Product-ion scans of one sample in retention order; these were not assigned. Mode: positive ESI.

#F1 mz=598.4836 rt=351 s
76.024[4]
122.027[9]
239.236[3]
297.241[3]
314.253[9]
342.247[27]
360.259[33]
563.488[2]
581.489[2]
581.536[1]
598.488[100]

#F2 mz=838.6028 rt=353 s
651.531[5]
652.539[7]
653.547[100]
697.517[4]
780.553[15]

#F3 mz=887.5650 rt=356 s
341.306[9]
627.532[100]
702.543[10]
789.646[22]
807.654[7]
827.483[6]
887.569[63]

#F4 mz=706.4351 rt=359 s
184.073[100]
185.076[31]
186.078[24]
704.297[5]

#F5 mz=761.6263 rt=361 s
184.073[76]
185.077[9]
576.506[35]
604.538[7]
620.532[21]
703.576[100]

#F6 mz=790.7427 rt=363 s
369.352[12]
404.389[6]
603.535[25]
604.539[33]
605.541[100]
649.511[6]

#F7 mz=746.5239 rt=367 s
184.072[5]
185.074[1]
265.250[1]
310.273[2]
311.259[1]
339.288[13]
362.247[5]
385.274[11]
408.252[1]
506.284[1]
508.276[1]
549.475[1]
561.523[1]
605.493[4]
687.417[3]
728.486[1]
728.529[1]
744.225[1]
746.533[100]

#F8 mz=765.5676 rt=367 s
184.073[13]
624.507[47]
706.536[12]
707.541[100]

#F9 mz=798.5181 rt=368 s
149.021[2]
167.030[1]
184.071[5]
207.997[4]
262.256[1]
279.162[2]
380.260[1]
391.284[15]
391.323[1]
408.303[1]
552.342[2]
591.525[3]
591.545[1]
599.483[1]
599.509[2]
613.514[4]
613.546[5]
613.585[2]
618.552[1]
618.591[2]
636.592[2]
711.520[1]
740.489[1]
740.547[5]
780.627[3]
780.656[3]
798.524[100]

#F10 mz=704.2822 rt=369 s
184.073[100]
185.076[10]
282.277[5]
686.578[5]

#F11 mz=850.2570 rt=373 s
184.072[7]
223.066[3]
266.999[3]
281.051[6]
297.083[2]
341.020[6]
355.070[27]
371.099[22]
429.086[11]
445.120[13]
503.111[3]
519.136[3]
577.135[3]
577.520[4]
587.538[2]
589.561[2]
590.559[7]
608.596[2]
651.536[6]
665.551[28]
732.552[38]
733.555[6]
763.458[5]
790.472[2]
792.566[2]
806.554[3]
815.216[12]
850.252[100]

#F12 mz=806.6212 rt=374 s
86.098[4]
125.000[9]
184.073[100]
184.856[5]
184.962[6]
185.168[4]
496.339[7]
550.326[4]
803.997[27]

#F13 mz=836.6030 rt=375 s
651.534[100]
738.626[13]
754.535[14]

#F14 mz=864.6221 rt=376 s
184.073[9]
679.566[22]
806.570[100]

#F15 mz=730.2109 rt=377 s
184.072[100]
185.076[7]
308.294[7]
310.312[4]
712.574[9]

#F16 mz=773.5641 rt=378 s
336.289[6]
337.292[6]
339.288[37]
340.292[34]
385.274[86]
386.277[100]
388.261[50]
389.265[42]
508.283[6]
509.284[8]
588.542[6]
632.512[60]
755.523[10]
771.062[4]

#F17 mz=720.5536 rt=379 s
184.073[26]
185.076[4]
186.077[3]
523.475[1]
577.519[15]
579.529[1]
703.525[1]
720.562[100]

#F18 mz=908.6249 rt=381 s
311.255[24]
313.274[45]
549.486[53]
567.486[15]
567.505[17]
629.598[6]
631.565[100]
648.626[5]
666.640[5]
723.529[6]
729.557[5]
729.586[4]
791.643[7]
791.671[5]
793.663[19]
809.672[6]
811.681[13]
828.686[4]
828.727[5]
890.618[6]
891.616[50]
908.624[92]

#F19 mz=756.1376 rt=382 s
184.073[100]
336.338[5]
572.488[7]
576.481[5]
576.509[13]
696.470[6]

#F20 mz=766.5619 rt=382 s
623.500[8]
624.505[11]
625.513[100]

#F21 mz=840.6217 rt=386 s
655.565[100]
699.534[40]
782.568[34]

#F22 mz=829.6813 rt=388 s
184.072[15]
459.207[1]
547.240[1]
601.526[1]
630.554[1]
631.615[2]
644.570[5]
646.492[2]
649.630[6]
666.627[1]
667.647[5]
742.479[7]
770.488[2]
771.576[1]
811.683[2]
812.667[1]
829.681[100]

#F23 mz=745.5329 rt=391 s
184.072[5]
264.267[10]
265.271[8]
535.528[5]
546.524[6]
547.526[26]
564.534[6]
565.536[33]
583.549[8]
602.522[4]
603.528[9]
604.534[73]
727.591[100]

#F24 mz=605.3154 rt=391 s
117.011[6]
575.302[36]
605.316[100]

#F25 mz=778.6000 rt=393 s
184.073[36]
262.251[14]
579.539[5]
580.539[7]
593.541[11]
598.555[24]
603.534[4]
605.549[17]
637.519[100]
720.555[41]
760.607[60]

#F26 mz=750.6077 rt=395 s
184.073[23]
185.076[5]
186.076[5]
363.286[5]
364.260[31]
365.264[36]
366.267[23]
385.271[52]
386.276[100]
387.281[66]
509.287[4]
510.291[6]
553.504[4]
608.503[5]
609.515[69]
692.550[62]
732.528[9]
748.135[6]

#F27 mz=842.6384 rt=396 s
184.072[10]
657.578[59]
784.583[100]

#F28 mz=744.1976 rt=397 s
264.269[16]
534.526[6]
546.524[32]
564.536[40]
582.547[5]
602.523[17]
603.527[13]
726.589[100]

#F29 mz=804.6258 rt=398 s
184.073[12]
605.551[42]
619.566[23]
746.566[100]

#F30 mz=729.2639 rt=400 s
184.070[6]
264.267[37]
265.267[17]
530.536[8]
531.531[7]
548.535[31]
549.543[40]
566.551[6]
567.554[16]
710.592[50]
711.596[100]

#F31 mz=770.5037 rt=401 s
184.073[7]
262.254[7]
264.269[5]
560.540[5]
572.540[28]
590.551[36]
608.560[12]
629.541[19]
727.465[10]
752.603[100]
770.509[63]

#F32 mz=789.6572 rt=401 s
184.072[21]
603.534[10]
604.537[100]
605.555[7]
731.607[79]

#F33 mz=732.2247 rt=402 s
184.073[100]
185.076[8]

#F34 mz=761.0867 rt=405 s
86.097[4]
125.000[10]
184.073[100]
185.075[7]
758.161[5]

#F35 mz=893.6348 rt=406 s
264.264[4]
264.280[3]
265.272[9]
266.281[4]
613.589[6]
631.590[4]
631.625[23]
632.633[10]
633.620[3]
633.663[12]
649.620[10]
650.636[5]
651.656[9]
708.605[49]
761.573[4]
793.673[36]
794.671[6]
795.678[57]
795.707[25]
810.601[4]
811.669[16]
813.692[34]
813.741[4]
893.641[100]

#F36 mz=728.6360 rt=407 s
264.268[30]
282.279[5]
530.530[20]
548.540[61]
566.551[10]
710.592[100]

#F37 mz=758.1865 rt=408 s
184.073[100]
185.076[5]

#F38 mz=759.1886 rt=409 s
184.073[100]
185.077[14]
560.527[5]
605.562[7]
734.582[6]
740.595[6]
756.541[6]
756.568[6]

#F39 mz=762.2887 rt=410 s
125.000[6]
184.073[100]
185.076[32]
186.077[9]
760.159[4]

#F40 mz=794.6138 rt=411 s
184.072[51]
652.537[9]
653.543[100]

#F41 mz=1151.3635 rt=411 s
184.072[5]
723.496[5]
760.584[84]
761.581[8]
782.563[100]
783.579[5]
1151.357[40]

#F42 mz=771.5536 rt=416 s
184.072[78]
185.076[10]
262.252[11]
263.256[6]
573.543[24]
574.557[12]
590.552[7]
591.553[36]
628.544[11]
629.544[8]
630.545[47]
736.607[30]
753.608[100]
754.614[26]
760.583[33]

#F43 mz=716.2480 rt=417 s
184.077[15]
325.273[25]
326.276[13]
337.273[12]
339.298[12]
340.291[37]
340.318[6]
341.295[45]
376.275[9]
377.274[17]
378.273[13]
391.299[13]
574.518[37]
575.485[17]
575.511[100]
575.544[12]
575.565[16]
698.510[9]
699.451[17]
699.496[30]
714.542[13]

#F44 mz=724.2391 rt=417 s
361.276[35]
364.264[12]
577.521[100]
583.505[12]
706.515[8]
718.535[8]

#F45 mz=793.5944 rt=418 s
651.534[14]
652.537[100]

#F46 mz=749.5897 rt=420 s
184.073[16]
185.076[2]
313.274[9]
314.278[7]
551.504[3]
552.506[16]
569.515[1]
570.518[5]
603.532[1]
606.546[2]
607.546[1]
608.552[4]
749.590[100]

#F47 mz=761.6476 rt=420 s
124.999[7]
184.073[100]
185.075[44]
759.163[15]

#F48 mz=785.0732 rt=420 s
184.074[100]
185.077[11]
262.255[4]
586.539[5]
601.511[6]
603.568[6]
604.538[6]
604.564[7]
604.596[5]
725.502[10]
766.637[27]
767.632[9]
782.562[7]
785.082[4]

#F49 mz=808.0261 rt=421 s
184.074[40]
185.075[6]
262.253[26]
263.264[13]
281.270[4]
609.565[8]
609.594[5]
610.580[8]
625.522[14]
626.570[6]
626.605[7]
627.591[55]
628.544[12]
628.596[10]
645.581[13]
645.606[10]
651.534[11]
749.521[15]
749.579[19]
786.597[5]
789.641[100]
790.646[15]

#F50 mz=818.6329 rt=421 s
633.582[100]
677.552[30]
760.587[27]

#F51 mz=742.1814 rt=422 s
184.076[7]
264.268[17]
278.287[7]
341.316[7]
544.549[10]
562.553[42]
600.537[5]
601.519[33]
603.531[7]
627.515[7]
627.534[18]
724.618[100]
725.507[9]

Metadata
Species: Mus musculus
Treatment: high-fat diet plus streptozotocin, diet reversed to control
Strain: C57BL/6
Material: sciatic nerve
Time: 24 weeks of age
Dataset: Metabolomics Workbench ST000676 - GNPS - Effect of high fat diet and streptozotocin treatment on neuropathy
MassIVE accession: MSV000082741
